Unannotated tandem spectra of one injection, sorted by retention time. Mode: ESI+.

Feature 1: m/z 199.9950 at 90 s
mz	INTENSITY [%]
97.9901	15
101.9494	38
112.9582	13
116.9288	14
120.9519	15
121.0862	16
122.9488	43
128.9491	21
138.9540	20
140.9594	43
150.9544	16
151.0304	16
152.9564	22
156.9736	17
157.9636	14
158.9684	93
174.9753	28
175.9655	18
176.9799	100
180.9181	15
181.9850	19
194.9942	21

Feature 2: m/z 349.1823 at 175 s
mz	INTENSITY [%]
120.0852	13
136.0406	8
158.9631	13
187.9338	10
201.9130	9
210.9682	9
214.0579	10
217.1027	11
222.8940	7
239.0916	8
240.9292	8
256.9377	12
257.9179	13
261.9221	13
262.0928	8
291.0999	9
293.1407	9
300.9195	7
310.8740	7
310.9196	7
312.9653	11
349.1846	100

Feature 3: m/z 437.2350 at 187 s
mz	INTENSITY [%]
152.9883	10
163.0869	8
175.0611	9
179.0304	8
227.0940	8
233.0618	6
255.0240	8
259.8968	8
265.1073	6
283.6877	6
290.0820	7
295.1920	6
298.9342	7
303.9373	12
306.1584	7
319.0394	9
337.0347	6
339.0692	8
380.3717	8
388.9351	7
395.0700	10
437.2312	100

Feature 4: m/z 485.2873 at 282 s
mz	INTENSITY [%]
125.0624	17
159.1188	17
227.1421	27
235.1661	17
239.9573	17
258.1131	18
263.1185	19
294.9017	18
312.1140	21
319.2194	18
325.0717	17
329.1534	18
337.2458	35
412.2837	100
413.2804	57
413.9250	18
414.2884	22
423.9125	19
430.2922	42
431.2918	32
442.1122	17
449.3181	21

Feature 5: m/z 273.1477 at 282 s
mz	INTENSITY [%]
99.9919	41
105.0677	57
113.9840	38
114.9552	40
145.1001	39
159.1178	39
164.0823	36
168.9901	43
170.9594	46
175.0796	36
189.0788	37
203.0657	37
210.1251	43
211.9803	38
213.1302	62
223.1463	38
231.1216	43
235.1246	50
243.7735	37
244.1290	72
253.1369	100
256.0899	37

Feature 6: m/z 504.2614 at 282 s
mz	INTENSITY [%]
133.1041	20
154.0808	19
249.1126	14
282.8339	15
299.0377	13
320.8907	14
325.0610	17
333.8966	15
341.1541	15
345.0764	17
366.3942	20
386.9363	19
413.0065	17
418.1873	18
419.9228	19
447.1647	19
466.2126	14
469.2254	14
486.2444	27
487.2862	15
502.4602	16
504.2649	100

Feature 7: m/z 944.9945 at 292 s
mz	INTENSITY [%]
136.0732	64
358.1446	47
466.9780	25
528.8018	31
591.8359	43
599.3396	32
632.2920	29
636.7586	30
638.9148	24
648.3410	41
686.2043	27
719.4833	28
729.7206	29
766.7461	34
808.8198	37
810.9380	31
821.2225	47
838.8358	26
908.6906	29
921.9969	47
943.2133	48
944.9911	100

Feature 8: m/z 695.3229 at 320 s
mz	INTENSITY [%]
107.9660	12
122.0629	15
161.0934	12
184.0693	9
267.1567	11
340.8424	9
352.2154	10
356.6589	12
384.1705	12
399.8600	12
423.1844	7
458.8732	13
460.8192	10
480.2748	8
489.3057	16
507.3104	11
570.8828	11
601.8278	8
614.8253	8
669.7737	10
693.3713	9
695.3232	100

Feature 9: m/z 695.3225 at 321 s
mz	INTENSITY [%]
143.0818	10
178.0602	13
249.0722	12
279.1182	13
289.1006	10
338.1655	12
356.1517	12
395.2411	10
406.8304	13
454.8448	14
470.3909	18
477.2092	12
520.8014	11
533.1590	16
545.0945	12
596.7318	11
612.2865	12
629.7681	15
692.3392	13
693.3397	12
693.4183	13
695.3234	100

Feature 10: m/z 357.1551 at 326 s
mz	INTENSITY [%]
91.0549	20
101.0596	19
131.0010	31
138.0280	19
147.0293	18
156.0361	100
158.9948	43
161.0763	18
164.0214	18
182.0417	20
194.0986	35
199.0272	21
228.0573	52
238.0593	21
275.1173	27
276.1290	39
293.0558	55
298.0993	21
311.0622	36
315.1623	54
321.0502	31
357.1562	39

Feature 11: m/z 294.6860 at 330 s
mz	INTENSITY [%]
107.9638	16
123.0804	20
134.9751	18
135.1185	16
147.1185	14
149.1289	14
179.1417	17
184.0736	100
186.0835	16
195.1612	15
202.9780	17
203.9602	19
204.9534	18
231.8970	18
231.9637	15
232.9286	17
247.1035	16
254.9196	20
261.2305	15
262.2286	18
275.2018	18
293.1276	18

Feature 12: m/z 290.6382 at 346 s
mz	INTENSITY [%]
68.0521	40
95.0855	26
101.9498	48
104.1056	25
107.9618	25
109.1041	32
124.9989	74
135.9665	25
139.0305	34
147.1210	28
156.0984	26
166.0600	44
167.0480	27
181.0709	37
184.0725	100
193.0512	39
198.9662	26
223.0597	37
228.9727	25
240.0377	26
240.1010	82
259.8347	28

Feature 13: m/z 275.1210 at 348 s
mz	INTENSITY [%]
98.9748	24
99.9860	20
101.0055	21
105.0713	38
112.9942	35
119.0202	20
119.0875	20
123.0233	21
131.0015	100
131.0822	36
147.0292	41
149.0152	34
156.0372	73
158.9946	36
167.0220	31
186.9966	20
212.9439	38
217.0003	21
219.0602	24
231.9332	21
232.9363	22
233.1472	21

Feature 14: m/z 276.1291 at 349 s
mz	INTENSITY [%]
99.9880	26
109.0209	38
112.9943	21
117.0171	24
119.0169	22
123.0188	25
131.0000	64
134.0195	23
138.0255	27
147.0283	43
149.0091	21
152.0446	23
152.9859	21
156.0342	100
161.0759	21
161.1335	22
167.0224	21
191.0202	31
195.1137	23
217.0397	29
223.0189	24
230.9563	25

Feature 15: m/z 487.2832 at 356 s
mz	INTENSITY [%]
109.9434	7
140.0719	11
169.9954	12
198.0491	10
203.0487	9
213.1041	9
223.0903	9
243.0717	12
282.2753	8
291.8476	7
295.3667	10
316.8857	7
317.1656	8
323.8136	13
325.2261	7
342.2468	8
361.8373	8
367.1909	8
371.8351	11
427.2134	10
438.2585	8
487.2862	100

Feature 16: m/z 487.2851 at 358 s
mz	INTENSITY [%]
127.0061	12
155.0061	11
195.1025	15
198.0518	18
237.0742	11
247.8765	18
275.1288	21
276.8745	11
279.1941	12
280.9359	12
294.8982	14
303.1608	12
310.9021	12
321.8861	13
321.9539	12
347.3722	14
354.9051	12
357.9447	16
399.8949	13
444.2236	12
485.2498	16
487.2868	100

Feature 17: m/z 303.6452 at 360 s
mz	INTENSITY [%]
104.1079	24
105.0025	17
112.9903	27
117.0709	18
124.9993	40
136.9288	17
139.0281	31
151.0476	17
157.1019	18
162.9460	36
166.0640	19
181.0235	47
184.0733	100
192.9546	22
202.0518	19
210.0605	17
210.9698	15
235.0563	15
240.0992	82
241.0944	23
257.0847	18
265.1040	20

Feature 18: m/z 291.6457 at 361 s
mz	INTENSITY [%]
95.0845	20
104.1078	29
110.9788	21
112.1180	23
112.9888	20
124.9979	22
136.9288	22
154.9417	20
159.0511	27
162.9465	20
170.0291	20
180.9575	30
184.0728	100
207.1443	21
224.9520	23
228.9785	26
229.9553	21
232.1788	23
240.0314	20
240.0981	70
242.9508	30
286.9218	22

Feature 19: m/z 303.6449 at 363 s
mz	INTENSITY [%]
91.0573	19
105.0698	19
107.9637	25
114.9681	21
117.0020	23
125.0016	23
131.0002	19
166.0665	24
180.8994	19
180.9583	25
183.0256	22
184.0759	23
212.2397	100
213.2404	26
218.9158	21
228.9815	22
234.8611	19
240.1002	46
244.9151	19
254.1161	22
258.9451	19
260.9344	30

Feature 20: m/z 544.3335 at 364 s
mz	INTENSITY [%]
104.1076	24
124.9979	17
145.0163	14
149.1312	15
170.9698	17
184.0737	100
185.0748	14
186.0755	30
188.9179	14
189.1637	14
327.2355	15
343.9167	14
354.1259	17
373.2410	15
408.8553	17
422.7416	19
439.2006	19
451.4888	14
483.2465	17
489.5162	14
498.4865	15
544.3302	23

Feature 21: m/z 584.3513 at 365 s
mz	INTENSITY [%]
104.1193	7
105.1085	10
146.9881	6
184.0734	8
253.1051	8
267.1205	9
351.2332	6
367.1909	20
371.1868	6
387.8726	6
403.9207	6
411.3460	8
426.2802	12
434.4131	6
478.4918	7
504.1839	6
525.2789	100
526.2862	17
531.2437	6
550.2914	9
563.3194	7
581.3638	7

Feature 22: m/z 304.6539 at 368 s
mz	INTENSITY [%]
109.0667	28
112.9922	33
124.9993	40
131.0845	26
145.1024	26
159.0412	30
162.9504	34
181.0252	56
184.0727	75
187.0717	28
216.9770	25
221.0808	25
221.9209	25
224.1098	26
224.8835	26
240.1005	100
241.1092	40
251.9068	30
254.9829	25
262.9348	26
266.1198	33
294.9089	26

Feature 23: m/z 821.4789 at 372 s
mz	INTENSITY [%]
226.9685	9
233.0885	9
236.0400	8
272.9779	7
287.1378	7
289.1541	100
289.8827	7
290.1576	18
291.1615	8
307.1607	17
334.1153	9
350.8904	8
357.9377	9
396.1356	9
473.1311	7
490.8737	7
507.2024	8
517.1333	7
535.2654	8
555.3130	24
592.2672	8
696.7548	10

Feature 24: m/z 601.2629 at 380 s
mz	INTENSITY [%]
135.0028	12
195.1026	14
204.8848	15
221.2305	14
268.9613	12
329.1788	13
337.1009	14
343.1310	17
355.2428	12
373.3217	12
374.1835	19
388.2490	16
393.2608	15
394.2718	12
397.8641	15
411.0474	17
433.2525	17
459.2391	17
533.2547	12
567.6387	13
598.2535	12
601.2617	100

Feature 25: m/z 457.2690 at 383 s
mz	INTENSITY [%]
171.1078	5
176.9915	18
195.0015	6
206.0573	6
210.9742	5
247.7514	6
266.2803	5
268.0777	5
284.2937	5
285.3162	5
329.1573	4
337.2743	6
341.1764	4
385.2278	4
398.2017	4
399.2315	11
412.2084	5
417.2368	100
417.8417	4
418.2401	5
424.2243	4
433.1947	4

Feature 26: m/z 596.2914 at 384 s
mz	INTENSITY [%]
93.0732	5
107.9638	5
119.0819	6
120.9675	7
131.0822	6
146.9807	17
161.1303	11
184.0775	11
207.9979	100
208.9978	9
220.2135	6
223.0904	6
275.0532	7
349.2036	6
389.3045	40
390.3167	9
411.2817	9
412.2809	7
508.2193	11
509.2674	12
510.2758	9
535.2665	7

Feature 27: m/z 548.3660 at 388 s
mz	INTENSITY [%]
125.0025	8
128.9536	7
166.0614	8
184.0722	100
185.0780	15
188.9256	7
191.1423	7
236.0642	6
264.2634	9
277.1429	8
295.1479	7
329.1174	8
334.3805	8
338.1613	7
342.8914	7
365.3010	7
387.3280	7
389.3045	6
428.8315	7
469.8853	7
531.3767	7
548.3735	7

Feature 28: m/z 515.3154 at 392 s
mz	INTENSITY [%]
95.0827	9
104.1052	10
140.1403	10
159.0362	11
184.0719	9
193.1397	11
202.8731	10
247.1286	9
305.0214	11
317.2049	12
333.3700	8
356.9181	9
366.8443	14
368.8749	8
379.1432	8
379.2904	8
381.1492	12
396.8291	10
397.1503	9
449.2509	8
513.4020	11
515.3192	100

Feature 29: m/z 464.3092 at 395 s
mz	INTENSITY [%]
184.0771	19
194.1697	18
233.9561	20
239.0795	20
292.2981	88
293.3038	29
300.8680	22
310.3094	100
311.3143	27
320.9728	22
322.9690	20
331.1423	18
366.9697	18
383.1485	17
390.2681	41
391.2843	45
404.3008	17
405.2905	17
445.2730	17
447.2880	19
448.3060	18
461.2499	19

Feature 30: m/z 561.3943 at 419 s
mz	INTENSITY [%]
107.0393	20
129.0552	14
144.0304	12
191.1504	20
195.0024	18
237.1110	13
246.9655	17
251.1237	16
309.8748	20
317.2256	16
327.1884	17
330.6787	13
337.0641	15
349.1846	16
419.8737	14
476.2913	13
478.8311	29
501.2670	13
505.2896	14
545.4047	13
559.3522	17
561.3919	100

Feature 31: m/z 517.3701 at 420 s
mz	INTENSITY [%]
125.1024	10
129.1005	12
147.1160	9
233.0893	10
245.0864	9
289.0934	9
336.1843	10
347.2425	8
354.1483	8
359.2940	10
364.8987	11
373.1832	10
383.7720	11
388.2372	9
399.2108	10
399.3778	12
421.3147	11
447.2111	11
450.8673	8
514.3487	8
515.2699	8
517.3673	100

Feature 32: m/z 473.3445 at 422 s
mz	INTENSITY [%]
101.1236	10
151.1724	8
157.0796	10
209.0852	10
215.9346	12
216.1159	14
222.9359	12
232.2062	10
268.1266	8
272.1400	10
274.9147	9
292.9333	9
304.8754	10
319.0613	10
348.8278	10
369.1463	7
369.2075	8
370.1334	8
373.8297	8
418.2895	9
439.2009	9
473.3423	100

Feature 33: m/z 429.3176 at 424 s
mz	INTENSITY [%]
101.9477	9
137.0546	12
158.9657	13
165.1624	11
168.0987	11
223.9412	11
226.9202	13
240.9849	14
254.1795	12
257.9180	10
268.0840	14
269.0951	9
286.1098	9
286.9149	14
304.1635	11
309.0941	11
312.3014	14
353.2911	13
382.4202	11
389.2533	12
411.2893	13
429.3185	100

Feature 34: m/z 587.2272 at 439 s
mz	INTENSITY [%]
123.0409	13
179.1105	10
254.1669	9
297.1000	9
312.1809	8
362.9360	8
366.1658	10
370.7617	14
377.2696	9
384.8723	8
402.8496	8
405.2217	9
413.8483	9
455.2305	9
477.2086	11
482.2168	8
483.2114	10
512.1892	8
514.2045	8
543.2404	12
561.3312	9
587.2288	100

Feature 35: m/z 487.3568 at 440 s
mz	INTENSITY [%]
123.1138	15
135.0028	12
158.9633	15
185.1154	12
237.1050	14
273.8991	12
277.8856	13
290.9542	13
295.1377	12
313.0888	12
314.1003	17
321.2296	12
323.2261	12
350.8864	12
355.2278	15
367.1984	29
368.1924	12
397.2769	13
410.8416	14
445.2647	13
485.2545	15
487.3606	100

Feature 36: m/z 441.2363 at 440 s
mz	INTENSITY [%]
135.0536	65
158.9674	87
181.0895	74
211.0551	58
220.9314	68
222.8912	78
231.2094	80
240.9140	65
253.1051	64
265.9930	48
301.1477	77
319.1927	72
320.8588	55
331.1134	61
337.1945	100
355.2354	91
366.8173	77
367.7937	70
371.1754	70
373.2718	68
381.2305	57
385.2745	49

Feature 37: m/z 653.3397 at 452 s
mz	INTENSITY [%]
155.0854	10
173.1181	11
175.1403	11
223.1498	12
259.1117	10
282.0914	12
298.1609	11
337.1594	11
389.1711	10
413.8969	10
495.3633	10
504.8607	11
558.3038	13
561.2815	12
575.3074	24
576.3141	13
577.3282	11
593.3126	26
635.3393	26
636.3348	27
642.5366	11
653.3428	100

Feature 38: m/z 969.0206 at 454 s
mz	INTENSITY [%]
333.2458	13
335.1449	13
335.2486	18
335.2841	13
336.2096	11
337.2650	11
337.3029	15
339.2507	11
340.1402	14
340.1769	12
401.1215	11
553.3297	14
653.3459	100
653.8399	31
654.3406	65
654.4064	14
654.4557	16
655.3480	20
656.0451	14
656.3627	12
887.2269	11
960.9277	12

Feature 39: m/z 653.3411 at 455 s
mz	INTENSITY [%]
125.0580	11
135.0491	11
189.1254	11
221.1299	11
249.1599	18
277.1729	18
291.2361	14
303.1785	11
326.1996	12
329.1681	12
366.9165	14
439.2675	12
475.1893	11
541.3138	12
549.3491	12
575.3134	37
576.3226	31
593.3247	15
611.3487	13
618.3578	11
635.3283	13
653.3489	100

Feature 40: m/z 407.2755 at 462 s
mz	INTENSITY [%]
145.0188	12
149.0227	28
150.0246	6
151.0721	8
202.9326	6
224.9462	10
227.1064	9
240.8740	9
256.9093	7
269.9939	8
273.1817	6
281.1698	27
295.1491	28
296.1527	20
305.2438	5
339.2164	7
340.8054	7
352.2113	10
382.4557	5
400.2935	7
405.2180	5
407.2741	100

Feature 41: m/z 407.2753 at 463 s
mz	INTENSITY [%]
135.0027	7
135.0768	7
135.1138	9
149.0194	17
150.9962	7
163.0795	9
167.0322	8
167.0991	9
169.0522	8
213.0431	8
241.8941	9
248.9368	10
281.1707	13
282.1776	17
283.1754	7
295.1523	25
296.1493	10
297.1617	7
319.1215	7
352.2110	7
367.2480	7
407.2785	100

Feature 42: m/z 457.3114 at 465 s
mz	INTENSITY [%]
166.0125	9
179.0997	14
228.9723	10
249.1124	8
255.0654	11
267.1137	13
269.1407	10
295.1853	10
296.1982	12
313.2188	14
319.1888	10
331.2266	14
346.2306	8
349.2329	21
349.8617	14
363.2428	10
374.8533	12
379.2006	12
384.2124	16
413.2004	8
455.3235	10
457.3138	100

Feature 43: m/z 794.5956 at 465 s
mz	INTENSITY [%]
158.9679	11
184.0739	100
185.0755	12
202.1223	11
216.9238	11
316.9421	11
325.1505	12
366.8817	15
404.3125	11
427.2501	12
435.3549	14
463.2221	14
484.2104	13
495.1636	15
513.1169	11
562.8264	13
571.2712	11
595.7293	13
613.5316	12
644.6717	14
682.1017	12
794.6069	30

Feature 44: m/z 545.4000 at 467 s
mz	INTENSITY [%]
194.9301	14
211.0896	11
242.8668	10
257.1323	17
263.1216	9
264.8806	10
265.1009	18
283.1517	10
288.0519	13
292.2316	16
299.8330	13
306.6915	12
353.2685	10
379.8636	13
391.7819	19
395.4776	15
444.8318	11
485.3461	13
486.1619	11
527.9092	15
542.3368	10
545.3979	100

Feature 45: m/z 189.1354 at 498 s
mz	INTENSITY [%]
106.9055	15
108.9025	13
115.0564	14
128.9604	5
132.0660	13
134.0965	100
135.0972	39
148.1146	10
149.1182	47
150.1171	22

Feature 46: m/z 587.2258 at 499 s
mz	INTENSITY [%]
198.9520	4
230.9674	5
242.0831	5
255.1229	4
281.0596	5
306.9080	4
443.2975	4
454.2503	4
454.2884	4
484.2150	8
500.2388	4
501.2233	4
510.2230	4
511.2074	4
512.2085	5
527.2076	10
528.2226	4
538.7239	5
543.2406	13
544.2428	5
585.5154	4
587.2291	100

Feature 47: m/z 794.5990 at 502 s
mz	INTENSITY [%]
184.0734	100
185.0719	12
185.1423	12
235.1141	13
250.1784	10
260.9342	11
280.8858	11
309.0311	10
333.9547	10
377.2422	10
383.8653	12
406.3358	10
433.2481	10
433.8614	15
437.1839	13
510.2584	14
521.1727	12
534.9883	11
572.8469	11
628.1297	11
691.4268	11
794.6093	26

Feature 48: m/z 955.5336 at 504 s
mz	INTENSITY [%]
158.9608	19
226.9453	31
266.9645	13
299.2032	14
371.2139	11
381.3007	12
397.3326	18
463.8784	10
499.2780	12
538.8442	9
544.8618	13
553.8503	9
579.8997	10
587.8245	10
589.2343	9
620.1557	9
641.1807	12
791.5434	13
817.5826	9
820.5728	13
911.6389	9
955.5363	100

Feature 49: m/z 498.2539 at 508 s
mz	INTENSITY [%]
107.0915	30
127.0376	19
173.1313	20
177.1291	20
183.0579	19
191.0378	20
193.9785	18
226.9501	31
229.0750	19
266.1132	22
267.1140	22
313.1436	22
341.1826	100
342.1794	26
343.1716	20
347.1464	61
348.2670	20
357.1647	19
361.1598	22
361.6565	44
362.1744	22
498.2566	31

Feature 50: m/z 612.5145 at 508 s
mz	INTENSITY [%]
107.9638	12
135.0028	9
175.1482	11
195.1815	10
196.1772	12
200.9472	9
239.2304	10
241.1396	13
243.9414	11
251.1523	11
253.0862	12
253.1115	10
267.1660	10
297.2053	47
300.1849	10
307.1625	10
356.2827	10
374.2953	10
381.2966	11
401.3133	9
419.3605	12
612.5205	100

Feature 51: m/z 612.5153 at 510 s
mz	INTENSITY [%]
96.0809	12
117.0927	12
123.1140	11
195.1723	18
215.0876	10
239.2339	23
248.1717	13
249.1702	11
258.2543	10
269.1740	10
289.1515	10
297.2050	42
298.2015	14
338.9126	10
356.2757	11
381.3050	16
525.2345	13
536.3300	12
575.3469	10
609.3454	13
610.5016	11
612.5190	100

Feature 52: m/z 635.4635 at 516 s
mz	INTENSITY [%]
105.0698	45
157.1051	22
161.1386	31
163.1126	18
175.1497	36
183.1162	21
185.1245	18
186.1414	19
187.1491	26
213.1333	20
213.1612	26
225.1684	19
226.9581	27
237.1617	26
241.1984	40
251.1567	20
259.1999	26
285.2182	24
333.2437	48
334.2527	22
359.2784	23
635.4680	100

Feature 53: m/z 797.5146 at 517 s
mz	INTENSITY [%]
91.0492	12
158.9709	10
159.0813	9
176.1584	13
184.0743	100
216.9241	9
226.9550	11
243.1432	9
259.2047	11
262.9283	10
267.2228	16
316.0327	9
320.2140	10
328.9118	11
331.2149	9
332.9739	9
333.2361	35
334.2568	21
335.2497	11
495.2927	13
570.4304	10
779.5082	12

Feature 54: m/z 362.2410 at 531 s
mz	INTENSITY [%]
149.0255	30
158.9605	15
223.1315	15
236.1648	13
250.1876	10
268.3020	6
283.1515	16
300.2637	10
315.2364	13
324.3612	13
334.1508	11
362.2421	100

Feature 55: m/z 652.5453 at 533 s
mz	INTENSITY [%]
111.0837	11
111.1192	9
128.9514	9
144.1023	9
158.9621	8
166.1690	8
177.0947	10
207.1763	22
208.9471	10
226.9528	16
227.0854	8
249.1508	9
267.2670	10
280.8896	8
310.9365	8
324.2186	9
379.9223	8
397.3074	10
491.4293	10
649.9790	8
650.5390	11
652.5475	100

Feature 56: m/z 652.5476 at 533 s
mz	INTENSITY [%]
111.0859	15
129.0895	10
144.0994	10
150.1271	8
158.9665	8
174.9536	8
213.1801	8
226.9507	10
227.9532	9
242.9481	10
243.9469	10
268.9292	7
281.1001	8
309.2126	14
312.8887	8
331.1575	7
396.2984	10
411.8878	9
598.8340	9
646.8329	8
649.8480	8
652.5532	100

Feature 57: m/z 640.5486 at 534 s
mz	INTENSITY [%]
107.9660	8
144.1025	12
184.8830	9
185.1455	9
205.1217	8
263.1320	10
277.9293	14
280.8966	12
285.2797	22
295.1915	16
296.1888	11
297.2111	9
298.2148	12
299.2104	9
303.2933	9
314.3478	9
346.3094	12
356.2870	9
392.8473	8
442.8332	8
638.5371	26
640.5546	100

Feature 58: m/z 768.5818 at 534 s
mz	INTENSITY [%]
108.9734	8
164.9352	7
184.0718	100
185.0833	16
226.9477	8
228.9609	7
243.9388	6
297.0048	6
299.9028	8
369.2194	7
372.9034	8
374.0842	7
411.1732	7
413.8936	8
430.8624	7
432.9013	6
451.3967	8
484.3352	7
645.4772	7
665.4545	9
702.9733	7
768.5846	12

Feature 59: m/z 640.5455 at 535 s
mz	INTENSITY [%]
95.0806	12
123.1159	10
137.1267	11
144.0949	10
151.1502	10
165.9305	10
171.0998	9
195.1749	11
200.9498	11
249.2664	18
285.2654	10
295.1956	11
297.2034	59
298.2042	11
299.2131	11
300.8954	10
313.2717	10
341.3562	12
395.8854	10
421.8947	10
638.5441	27
640.5493	100

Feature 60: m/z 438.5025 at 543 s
mz	INTENSITY [%]
107.9678	9
158.9682	8
184.8880	6
185.0152	8
186.2206	5
214.2576	14
242.2842	5
250.0652	4
258.0939	8
270.3109	6
311.1374	6
329.2365	6
355.2090	8
363.2885	5
376.2805	7
381.2847	6
383.1172	4
438.5022	100

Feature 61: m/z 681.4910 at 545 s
mz	INTENSITY [%]
120.9652	63
164.0082	46
200.9501	12
226.9543	13
233.0439	14
288.9312	11
320.0538	12
321.3261	12
382.2144	13
500.4778	12
518.4732	12
518.4860	11
519.5164	16
540.4733	100
541.4766	58
543.4829	25
558.4857	20
559.4918	19
638.4500	75
639.4641	27
640.4678	12
681.4944	56

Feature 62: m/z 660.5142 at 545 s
mz	INTENSITY [%]
97.0978	4
109.1004	4
245.2230	5
262.2519	45
263.2550	5
280.2597	12
281.2628	7
334.3075	4
385.1966	4
439.2091	4
500.4825	70
501.4837	16
502.4870	6
518.4328	4
518.4926	100
519.4969	38
519.5416	5
520.5012	9
598.4585	5
599.4559	6
603.4625	5
641.4969	5

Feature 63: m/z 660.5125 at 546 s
mz	INTENSITY [%]
106.0740	4
137.1364	4
158.9660	4
179.1028	3
179.1774	3
262.2530	45
263.2602	12
265.9642	4
280.2661	8
500.4820	63
500.5912	4
501.4064	4
501.4845	23
502.4907	7
518.4911	100
519.4963	32
520.4908	9
527.5997	4
598.4639	10
599.4634	6
641.5023	7
658.4806	4

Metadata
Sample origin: Acropora yongei
Instrument: maXis
Extract: 70% methanol
Method: C18 UPLC, positive ESI, maXis Q-TOF
Material: coral tissue extract
Dataset: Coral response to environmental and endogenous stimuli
